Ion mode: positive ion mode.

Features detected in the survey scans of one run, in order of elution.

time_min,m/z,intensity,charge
16.59,591.551,9.0e1,-
16.59,539.533,5.8e1,-
16.59,545.446,5.2e1,-
16.59,482.457,3.5e1,-
16.59,739.673,2.2e1,-
16.60,564.535,1.0e2,-
16.60,552.544,9.7e1,-
16.60,670.614,6.3e1,-
16.60,539.522,5.7e1,-
16.60,103.959,2.0e1,-
16.61,637.631,9.0e1,-
16.61,540.545,8.1e1,-
16.61,661.637,5.1e1,-
16.61,355.288,2.5e1,-
16.61,600.535,6.0e1,-
16.61,691.687,4.4e1,-
16.62,607.579,1.0e2,-
16.62,644.601,9.6e1,-
16.62,574.520,8.8e1,-
16.62,541.541,3.8e1,-
16.63,577.531,7.2e1,-
16.63,700.631,4.8e1,-
16.63,112.012,3.3e1,-
16.63,147.940,2.1e1,-
16.63,473.346,1.8e1,-
16.64,672.619,7.4e1,-
16.64,551.529,6.3e1,-
16.64,701.619,3.9e1,-
16.65,642.583,6.4e1,-
16.65,694.686,5.0e1,-
16.66,279.162,6.8e1,-
16.66,706.716,5.8e1,-
16.66,581.573,7.5e1,-
16.66,783.566,4.3e1,-
16.66,754.704,2.5e1,-
16.67,624.628,1.1e2,-
16.67,508.474,6.0e1,-
16.67,677.670,5.9e1,-
16.67,525.515,4.0e1,-
16.67,544.458,3.0e1,-
16.68,596.597,1.1e2,-
16.69,506.459,4.8e1,-
16.69,527.523,3.6e1,-
16.69,724.675,3.5e1,-
16.70,536.512,8.9e1,-
16.70,158.968,7.0e1,-
16.70,760.760,2.9e1,-
16.71,576.538,1.0e2,-
16.71,524.511,8.4e1,-
16.72,591.558,8.5e1,-
16.72,565.551,8.0e1,-
16.72,614.554,7.4e1,-
16.72,645.594,7.1e1,-
16.72,628.562,6.6e1,-
16.72,615.544,6.5e1,-
16.72,706.703,5.7e1,-
16.72,496.485,5.3e1,-
16.72,555.570,4.4e1,-
16.72,509.480,3.8e1,-
16.72,590.557,1.1e2,-
16.72,630.587,1.0e2,-
16.72,638.645,1.0e2,-
16.72,605.561,8.1e1,-
16.72,659.617,6.8e1,-
16.72,687.639,4.4e1,-
16.72,492.448,2.8e1,-
16.73,589.521,8.1e1,-
16.73,647.617,7.6e1,-
16.73,677.658,5.9e1,-
16.74,674.630,8.7e1,-
16.74,430.914,7.1e1,-
16.74,539.532,5.7e1,-
16.74,518.473,3.9e1,-
16.74,584.483,3.0e1,-
16.74,711.663,2.4e1,-
16.74,357.252,1.8e1,-
16.75,660.637,1.1e2,-
16.75,550.516,8.7e1,-
16.75,265.961,5.5e1,-
16.76,576.545,1.1e2,-
16.76,690.683,8.4e1,-
16.76,144.984,8.2e1,-
16.76,569.572,4.8e1,-
16.76,760.707,2.9e1,-
16.76,469.918,2.5e1,-
16.77,660.615,1.0e2,-
16.77,619.578,9.0e1,-
16.77,688.666,8.4e1,-
16.77,577.535,7.5e1,-
16.77,525.510,4.9e1,-
16.77,556.561,4.4e1,-
16.77,496.477,4.3e1,-
16.77,566.885,4.2e1,-
16.77,591.550,9.3e1,-
16.77,522.488,7.1e1,-
16.77,560.507,6.7e1,-
16.77,742.698,4.1e1,-
16.77,557.458,2.6e1,-
16.77,771.674,1.8e1,-
16.77,489.401,1.7e1,-
